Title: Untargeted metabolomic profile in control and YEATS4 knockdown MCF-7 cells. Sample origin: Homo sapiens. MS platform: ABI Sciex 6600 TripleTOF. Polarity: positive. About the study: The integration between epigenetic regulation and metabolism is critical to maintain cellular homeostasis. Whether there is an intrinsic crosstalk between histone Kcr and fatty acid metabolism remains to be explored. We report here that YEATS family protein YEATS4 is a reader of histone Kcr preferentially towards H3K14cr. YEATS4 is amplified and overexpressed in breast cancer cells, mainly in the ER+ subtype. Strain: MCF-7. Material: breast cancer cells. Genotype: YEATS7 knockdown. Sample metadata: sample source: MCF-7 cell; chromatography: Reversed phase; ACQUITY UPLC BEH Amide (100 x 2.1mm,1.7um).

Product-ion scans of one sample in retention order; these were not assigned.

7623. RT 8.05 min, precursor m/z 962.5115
x 184.0798 rel 8, x 210.0360 rel 4, x 261.8851 rel 4, x 289.1488 rel 4, x 292.0981 rel 4, x 308.3582 rel 4, x 321.3573 rel 8, x 367.1518 rel 8, x 401.4940 rel 8, x 506.9786 rel 4, x 513.2061 rel 4, x 513.4322 rel 4, x 515.4531 rel 4, x 528.2045 rel 4, x 538.6463 rel 4, x 539.0965 rel 4, x 542.1911 rel 4, x 648.1342 rel 4, x 654.2991 rel 4, x 662.0726 rel 4, x 667.0359 rel 4, x 870.2824 rel 8, x 879.9025 rel 8, x 934.2309 rel 8, x 953.1141 rel 8, x 958.0232 rel 8, x 958.2538 rel 8, x 962.5176 rel 100

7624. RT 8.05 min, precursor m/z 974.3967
x 70.0669 rel 9, x 101.9415 rel 9, x 180.0917 rel 100, x 288.7379 rel 5, x 299.6960 rel 5, x 393.0793 rel 9, x 539.3935 rel 5, x 546.0036 rel 5, x 577.6125 rel 9, x 640.9377 rel 9, x 701.3194 rel 9, x 702.9095 rel 5, x 742.4351 rel 9, x 785.7734 rel 9, x 792.4651 rel 9, x 812.2375 rel 9, x 877.0409 rel 14, x 933.8615 rel 9, x 943.9727 rel 14, x 950.4996 rel 9, x 956.3275 rel 9, x 956.4796 rel 9, x 962.2560 rel 9, x 962.5176 rel 9, x 962.7661 rel 23, x 963.0103 rel 9, x 963.1674 rel 9, x 969.7646 rel 9

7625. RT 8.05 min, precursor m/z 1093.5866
x 176.1007 rel 7, x 184.0760 rel 7, x 204.0906 rel 14, x 361.2834 rel 7, x 378.1935 rel 7, x 386.8047 rel 7, x 555.4889 rel 7, x 562.6665 rel 7, x 612.3936 rel 14, x 734.2516 rel 7, x 738.6260 rel 7, x 742.6074 rel 7, x 742.9023 rel 7, x 744.9071 rel 7, x 747.2986 rel 7, x 815.4289 rel 7, x 971.2926 rel 14, x 972.5281 rel 14, x 974.2952 rel 35, x 974.4136 rel 28, x 974.5364 rel 86, x 974.6549 rel 35, x 974.7909 rel 21, x 974.9225 rel 14, x 1044.4878 rel 14, x 1081.4862 rel 14, x 1084.9969 rel 14, x 1093.5825 rel 100

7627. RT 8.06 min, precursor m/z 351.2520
x 97.0315 rel 14, x 110.0616 rel 7, x 116.9209 rel 7, x 118.0176 rel 7, x 120.0492 rel 7, x 122.8415 rel 7, x 123.0644 rel 14, x 125.0995 rel 7, x 126.0949 rel 7, x 128.1118 rel 14, x 131.0876 rel 7, x 134.8293 rel 7, x 136.0674 rel 7, x 141.1384 rel 7, x 143.0431 rel 7, x 146.0727 rel 7, x 152.0608 rel 14, x 158.1020 rel 7, x 162.0833 rel 7, x 163.8000 rel 7, x 164.8937 rel 7, x 168.0833 rel 7, x 171.0866 rel 14, x 172.0401 rel 14, x 240.1844 rel 14, x 243.0439 rel 14, x 333.1944 rel 14, x 351.2540 rel 100

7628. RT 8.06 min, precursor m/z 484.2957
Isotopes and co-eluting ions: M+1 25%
x 84.0832 rel 3, x 351.2513 rel 4, x 369.2687 rel 1, x 484.2965 rel 100

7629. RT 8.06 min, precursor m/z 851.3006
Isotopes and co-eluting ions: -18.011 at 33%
x 351.2619 rel 5, x 484.2934 rel 100, x 851.3033 rel 51

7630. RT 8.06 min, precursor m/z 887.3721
x 147.1448 rel 7, x 163.0724 rel 7, x 168.0688 rel 7, x 184.0855 rel 7, x 185.0784 rel 7, x 186.0739 rel 7, x 204.0946 rel 69, x 222.1033 rel 100, x 325.1246 rel 14, x 366.1534 rel 10, x 384.1696 rel 38, x 412.2375 rel 7, x 462.9828 rel 7, x 528.2142 rel 18, x 546.2203 rel 35, x 598.3550 rel 7, x 606.9005 rel 7, x 649.2151 rel 7, x 679.1409 rel 7, x 690.2761 rel 30, x 708.2739 rel 46, x 743.0326 rel 7, x 771.9988 rel 7, x 851.2992 rel 7, x 851.5288 rel 7, x 851.7010 rel 7, x 852.3287 rel 46, x 870.3363 rel 49

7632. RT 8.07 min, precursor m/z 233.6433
x 56.0557 rel 4, x 58.0696 rel 4, x 78.0374 rel 4, x 80.0541 rel 8, x 83.0504 rel 4, x 84.0485 rel 10, x 101.0637 rel 4, x 106.0286 rel 4, x 111.0458 rel 8, x 123.0598 rel 100, x 155.0773 rel 6, x 173.0944 rel 6

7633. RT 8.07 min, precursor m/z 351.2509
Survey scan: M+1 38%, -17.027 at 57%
x 46.0646 rel 50, x 56.0526 rel 50, x 58.0653 rel 50, x 70.0669 rel 50, x 80.0528 rel 50, x 84.0459 rel 50, x 85.0306 rel 100, x 111.0473 rel 50, x 112.0165 rel 50, x 123.0583 rel 100, x 144.8931 rel 50, x 155.0721 rel 50, x 170.0992 rel 50, x 191.0996 rel 50, x 204.8685 rel 43, x 205.1824 rel 43, x 205.8775 rel 43, x 207.0629 rel 43, x 207.8929 rel 43, x 212.2335 rel 43, x 212.8379 rel 50, x 216.0731 rel 43, x 218.7463 rel 43, x 259.2334 rel 50, x 262.8004 rel 50, x 314.2824 rel 50, x 320.3481 rel 50, x 333.1767 rel 50

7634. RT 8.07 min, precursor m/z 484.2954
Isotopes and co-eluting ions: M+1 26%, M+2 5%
x 84.0820 rel 3, x 351.2543 rel 4, x 369.2609 rel 1, x 484.2969 rel 100

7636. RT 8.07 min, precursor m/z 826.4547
x 48.9725 rel 13, x 70.0657 rel 13, x 72.0858 rel 13, x 84.0485 rel 13, x 123.8296 rel 13, x 136.0495 rel 13, x 162.0548 rel 13, x 169.0323 rel 13, x 184.0819 rel 13, x 205.1502 rel 13, x 244.8352 rel 13, x 257.1040 rel 13, x 271.1425 rel 13, x 326.1825 rel 13, x 445.8003 rel 13, x 457.2675 rel 13, x 458.2297 rel 13, x 463.7092 rel 13, x 499.2686 rel 13, x 512.1819 rel 13, x 518.1597 rel 13, x 520.6451 rel 13, x 557.9366 rel 13, x 592.4059 rel 13, x 607.0846 rel 13, x 705.0579 rel 100, x 705.4013 rel 66, x 826.4587 rel 26

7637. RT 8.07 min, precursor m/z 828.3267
x 70.0657 rel 31, x 158.0632 rel 15, x 163.0654 rel 31, x 188.1136 rel 15, x 213.0881 rel 15, x 289.1036 rel 15, x 317.8277 rel 31, x 322.3586 rel 15, x 323.1716 rel 15, x 325.1249 rel 100, x 340.8469 rel 15, x 360.6589 rel 15, x 374.1761 rel 31, x 375.1663 rel 15, x 376.0842 rel 15, x 411.2028 rel 31, x 423.2592 rel 15, x 487.1806 rel 62, x 492.7489 rel 15, x 503.3939 rel 15, x 505.1138 rel 15, x 522.2754 rel 31, x 542.7316 rel 15, x 571.3174 rel 15, x 603.1918 rel 15, x 697.3582 rel 31, x 826.4344 rel 46, x 826.6970 rel 31

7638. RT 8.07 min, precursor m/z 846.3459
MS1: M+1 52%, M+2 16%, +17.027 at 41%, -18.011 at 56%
x 163.0654 rel 10, x 204.0988 rel 3, x 227.0781 rel 3, x 229.0710 rel 3, x 243.1055 rel 3, x 253.0750 rel 3, x 256.1270 rel 3, x 289.1084 rel 3, x 291.0256 rel 3, x 324.1273 rel 3, x 324.8792 rel 3, x 325.1300 rel 100, x 343.1339 rel 3, x 451.1574 rel 3, x 487.1837 rel 41, x 489.3388 rel 7, x 581.3445 rel 3, x 594.3093 rel 3, x 609.0599 rel 3, x 611.3651 rel 3, x 613.2360 rel 3, x 620.8359 rel 3, x 627.7816 rel 3, x 631.3678 rel 3, x 632.3534 rel 3, x 643.8377 rel 3, x 649.2515 rel 10, x 828.2858 rel 7

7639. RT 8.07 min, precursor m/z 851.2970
x 70.0681 rel 3, x 86.1031 rel 3, x 104.0567 rel 3, x 138.0666 rel 3, x 154.1616 rel 3, x 163.8811 rel 3, x 182.0909 rel 3, x 184.0876 rel 6, x 193.9466 rel 3, x 223.0134 rel 3, x 245.0530 rel 3, x 248.3132 rel 3, x 298.1436 rel 3, x 325.1325 rel 3, x 339.0589 rel 3, x 395.7423 rel 3, x 446.4830 rel 3, x 447.0533 rel 3, x 458.5547 rel 3, x 487.1713 rel 6, x 508.3502 rel 3, x 513.5919 rel 3, x 517.2579 rel 3, x 533.5154 rel 3, x 575.3083 rel 6, x 784.7817 rel 6, x 846.6236 rel 6, x 851.3081 rel 100

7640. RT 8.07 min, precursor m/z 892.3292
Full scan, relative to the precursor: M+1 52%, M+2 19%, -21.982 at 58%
x 86.0992 rel 5, x 184.0704 rel 3, x 224.7545 rel 3, x 225.1529 rel 3, x 276.1688 rel 3, x 299.6939 rel 3, x 344.2073 rel 3, x 387.2142 rel 3, x 404.8156 rel 3, x 412.0097 rel 5, x 421.2838 rel 3, x 427.0030 rel 3, x 429.2130 rel 3, x 463.7788 rel 3, x 517.2579 rel 3, x 529.8406 rel 3, x 608.8831 rel 3, x 633.6192 rel 3, x 634.0403 rel 3, x 649.3411 rel 3, x 669.4088 rel 3, x 683.3782 rel 5, x 693.7889 rel 3, x 698.3866 rel 3, x 720.4295 rel 3, x 727.6409 rel 3, x 851.3163 rel 11, x 892.3281 rel 100

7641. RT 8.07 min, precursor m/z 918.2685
x 86.1018 rel 25, x 92.9744 rel 25, x 120.0832 rel 25, x 134.9551 rel 25, x 145.0640 rel 25, x 170.2000 rel 25, x 175.1287 rel 25, x 183.1944 rel 25, x 251.0936 rel 25, x 281.7411 rel 25, x 301.8607 rel 25, x 349.1004 rel 25, x 407.1745 rel 25, x 422.1006 rel 25, x 428.2061 rel 25, x 487.9036 rel 25, x 505.1833 rel 25, x 521.0428 rel 25, x 588.5231 rel 25, x 601.9844 rel 25, x 613.1804 rel 25, x 614.6219 rel 25, x 660.1652 rel 50, x 681.2233 rel 50, x 683.8963 rel 25, x 789.2408 rel 50, x 892.3281 rel 100, x 900.2592 rel 50

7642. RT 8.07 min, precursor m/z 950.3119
x 184.0819 rel 40, x 196.8974 rel 20, x 204.1008 rel 40, x 222.1035 rel 40, x 227.9260 rel 20, x 241.1177 rel 20, x 242.1488 rel 20, x 243.0419 rel 20, x 245.0706 rel 20, x 247.7886 rel 20, x 343.3188 rel 40, x 366.1618 rel 40, x 373.1437 rel 20, x 384.1644 rel 100, x 405.1041 rel 60, x 488.2513 rel 40, x 528.1953 rel 40, x 567.1764 rel 40, x 598.9401 rel 40, x 788.2540 rel 100, x 851.9520 rel 40, x 899.9808 rel 40, x 908.9666 rel 40, x 917.9884 rel 40, x 918.2865 rel 60, x 918.4952 rel 40, x 918.6528 rel 40, x 932.3083 rel 60

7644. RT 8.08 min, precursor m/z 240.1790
x 58.0653 rel 100, x 59.9044 rel 33, x 73.0327 rel 67, x 76.0012 rel 33, x 84.0794 rel 33, x 92.0525 rel 33, x 98.9877 rel 33, x 128.1135 rel 33, x 128.9644 rel 33, x 157.8495 rel 29, x 159.1837 rel 29, x 160.0910 rel 29, x 161.1793 rel 29, x 162.0047 rel 29, x 162.1335 rel 29, x 163.9585 rel 29, x 165.1447 rel 29, x 165.8480 rel 29, x 167.1283 rel 29, x 168.1254 rel 29, x 173.9182 rel 29, x 175.8920 rel 29, x 178.0777 rel 29, x 178.2015 rel 29, x 180.1485 rel 29, x 204.1490 rel 33, x 204.8042 rel 33, x 240.1824 rel 100

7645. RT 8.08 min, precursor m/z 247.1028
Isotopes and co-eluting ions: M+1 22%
x 136.0659 rel 100, x 148.0635 rel 6

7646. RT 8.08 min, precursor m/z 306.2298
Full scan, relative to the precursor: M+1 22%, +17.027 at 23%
x 45.0317 rel 12, x 54.9668 rel 12, x 60.0830 rel 12, x 70.0681 rel 12, x 74.0076 rel 12, x 76.0429 rel 12, x 84.0421 rel 12, x 85.0422 rel 24, x 86.1044 rel 12, x 88.0439 rel 12, x 92.0201 rel 12, x 125.0022 rel 12, x 128.1119 rel 12, x 130.0583 rel 12, x 131.0491 rel 12, x 136.0675 rel 100, x 142.0298 rel 12, x 148.0703 rel 24, x 156.0554 rel 12, x 157.0560 rel 12, x 158.0297 rel 12, x 169.0304 rel 12, x 177.0346 rel 24, x 184.0780 rel 94, x 185.0461 rel 36, x 186.0300 rel 47, x 243.0485 rel 24, x 306.2275 rel 59

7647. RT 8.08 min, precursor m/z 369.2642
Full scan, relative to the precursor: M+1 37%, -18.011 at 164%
x 58.0653 rel 15, x 84.0846 rel 30, x 86.0965 rel 30, x 97.0315 rel 15, x 104.1198 rel 15, x 106.1125 rel 15, x 120.0477 rel 15, x 124.9959 rel 15, x 128.8399 rel 15, x 140.0587 rel 15, x 156.0747 rel 15, x 176.0095 rel 15, x 177.1393 rel 15, x 184.0800 rel 74, x 185.0881 rel 30, x 186.0818 rel 100, x 213.1353 rel 15, x 228.7670 rel 13, x 229.2540 rel 13, x 233.0466 rel 13, x 241.1177 rel 15, x 251.0401 rel 15, x 258.1868 rel 15, x 292.0431 rel 15, x 310.2146 rel 15, x 324.2007 rel 15, x 327.0892 rel 15, x 351.2016 rel 15

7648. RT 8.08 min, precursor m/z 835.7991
x 70.0646 rel 100, x 86.0992 rel 100, x 101.0736 rel 50, x 184.0780 rel 50, x 358.0827 rel 50, x 437.7628 rel 50, x 450.4383 rel 50, x 486.2907 rel 25, x 486.7867 rel 25, x 487.0658 rel 25, x 493.7290 rel 25, x 496.0300 rel 25, x 537.2484 rel 50, x 545.7709 rel 75, x 546.2668 rel 75, x 546.7761 rel 50, x 659.9016 rel 50, x 687.9229 rel 50, x 688.1884 rel 50, x 688.4391 rel 50, x 716.6924 rel 50, x 736.9966 rel 50, x 767.4065 rel 50, x 802.9885 rel 50, x 803.2433 rel 50, x 803.4983 rel 50, x 813.5966 rel 50, x 832.5869 rel 50

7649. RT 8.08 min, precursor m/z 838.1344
x 70.0657 rel 13, x 101.0778 rel 13, x 226.1261 rel 13, x 259.1022 rel 13, x 316.1237 rel 6, x 320.7382 rel 6, x 341.1479 rel 6, x 346.1500 rel 13, x 545.7775 rel 19, x 659.6670 rel 13, x 659.9053 rel 19, x 687.9303 rel 13, x 688.1884 rel 13, x 688.9481 rel 13, x 702.8989 rel 6, x 728.8660 rel 13, x 737.4584 rel 13, x 738.4166 rel 13, x 755.2460 rel 13, x 793.8234 rel 13, x 802.2200 rel 13, x 802.4828 rel 19, x 802.7376 rel 13, x 802.9924 rel 13, x 826.7455 rel 13, x 836.0983 rel 13, x 836.4478 rel 13, x 838.1313 rel 100

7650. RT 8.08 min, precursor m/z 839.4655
x 86.1005 rel 100, x 136.0757 rel 100, x 175.1194 rel 100, x 228.1913 rel 100, x 229.1178 rel 50, x 245.1784 rel 50, x 257.1356 rel 50, x 259.2447 rel 50, x 289.9310 rel 50, x 301.1383 rel 50, x 318.2688 rel 50, x 374.1652 rel 100, x 469.7542 rel 50, x 545.7643 rel 100, x 546.2602 rel 100, x 574.1022 rel 100, x 574.3649 rel 100, x 634.2420 rel 100, x 659.4035 rel 100, x 659.6634 rel 100, x 659.9053 rel 100, x 707.2987 rel 100, x 734.6940 rel 100, x 739.3831 rel 100, x 769.4869 rel 100, x 802.4868 rel 100, x 803.1717 rel 100, x 836.4681 rel 100

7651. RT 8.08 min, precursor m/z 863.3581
x 70.0646 rel 40, x 72.0822 rel 40, x 204.0948 rel 40, x 211.0742 rel 20, x 271.1402 rel 20, x 279.2720 rel 20, x 299.0762 rel 20, x 299.2439 rel 20, x 300.1125 rel 40, x 306.7540 rel 20, x 308.9510 rel 20, x 312.1831 rel 20, x 366.1591 rel 40, x 401.2184 rel 20, x 528.1953 rel 100, x 554.0032 rel 40, x 632.1378 rel 40, x 652.0154 rel 40, x 652.3527 rel 40, x 675.7031 rel 40, x 708.7496 rel 40, x 709.0752 rel 40, x 731.7296 rel 40, x 734.4274 rel 40, x 737.7446 rel 40, x 755.4083 rel 40, x 785.0967 rel 40, x 839.6293 rel 40

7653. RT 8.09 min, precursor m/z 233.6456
x 56.0504 rel 12, x 58.0695 rel 6, x 78.0361 rel 6, x 83.0401 rel 6, x 84.0459 rel 12, x 89.0648 rel 6, x 101.0636 rel 6, x 106.0328 rel 9, x 111.0502 rel 12, x 123.0597 rel 100, x 127.0816 rel 6, x 155.0807 rel 6, x 173.0850 rel 9

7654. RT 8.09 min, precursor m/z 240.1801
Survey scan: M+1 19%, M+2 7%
x 57.0725 rel 67, x 58.0663 rel 100, x 84.0832 rel 67, x 96.0593 rel 33, x 98.9736 rel 33, x 104.0867 rel 33, x 111.0368 rel 33, x 118.9231 rel 33, x 123.0597 rel 67, x 128.1071 rel 33, x 138.9415 rel 33, x 150.1002 rel 33, x 150.9727 rel 29, x 155.0544 rel 29, x 155.1752 rel 29, x 155.8394 rel 29, x 155.9535 rel 29, x 156.8287 rel 29, x 156.9290 rel 29, x 157.8123 rel 29, x 170.1742 rel 33, x 180.9736 rel 33, x 182.0092 rel 33, x 195.0891 rel 33, x 206.7777 rel 33, x 221.7704 rel 33, x 223.0825 rel 33, x 240.1822 rel 67

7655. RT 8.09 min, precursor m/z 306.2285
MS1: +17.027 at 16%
x 58.0663 rel 17, x 60.0829 rel 17, x 76.0428 rel 17, x 83.0631 rel 17, x 84.0459 rel 71, x 85.0422 rel 17, x 86.1017 rel 34, x 103.0427 rel 9, x 104.1097 rel 9, x 105.1259 rel 9, x 107.0628 rel 9, x 114.1054 rel 9, x 125.0036 rel 26, x 127.0039 rel 17, x 128.1087 rel 17, x 130.0566 rel 34, x 149.0397 rel 17, x 160.0144 rel 17, x 164.1114 rel 17, x 177.0344 rel 43, x 184.0836 rel 100, x 185.0459 rel 17, x 186.0260 rel 43, x 218.9602 rel 17, x 247.0169 rel 17, x 288.0529 rel 17, x 288.1841 rel 17, x 306.2321 rel 54

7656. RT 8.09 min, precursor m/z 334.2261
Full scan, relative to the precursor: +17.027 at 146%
x 55.0147 rel 4, x 58.0663 rel 9, x 59.0201 rel 4, x 68.9724 rel 4, x 84.0858 rel 9, x 85.0059 rel 4, x 86.1017 rel 4, x 98.9736 rel 4, x 110.8592 rel 9, x 119.0856 rel 4, x 123.0597 rel 9, x 128.1102 rel 4, x 130.0374 rel 4, x 134.0439 rel 4, x 136.0691 rel 4, x 136.9261 rel 4, x 147.0851 rel 17, x 148.9865 rel 4, x 158.0543 rel 9, x 175.1174 rel 4, x 177.0288 rel 4, x 182.9204 rel 4, x 184.0836 rel 9, x 200.0433 rel 4, x 200.2023 rel 4, x 256.9844 rel 17, x 261.1646 rel 9, x 306.2248 rel 100

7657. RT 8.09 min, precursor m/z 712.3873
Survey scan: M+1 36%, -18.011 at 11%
x 50.9061 rel 3, x 70.0680 rel 3, x 84.0845 rel 3, x 86.0952 rel 3, x 129.1048 rel 9, x 184.0798 rel 3, x 206.0730 rel 1, x 208.9234 rel 1, x 209.0961 rel 1, x 213.0879 rel 1, x 225.1485 rel 1, x 225.9822 rel 1, x 226.1344 rel 1, x 243.1447 rel 3, x 250.1056 rel 1, x 254.0169 rel 1, x 263.9930 rel 1, x 274.0659 rel 1, x 292.8119 rel 1, x 297.1663 rel 1, x 306.2346 rel 1, x 308.1065 rel 1, x 634.8326 rel 3, x 670.0193 rel 4, x 706.7413 rel 3, x 707.0515 rel 3, x 710.1678 rel 3, x 712.3867 rel 100
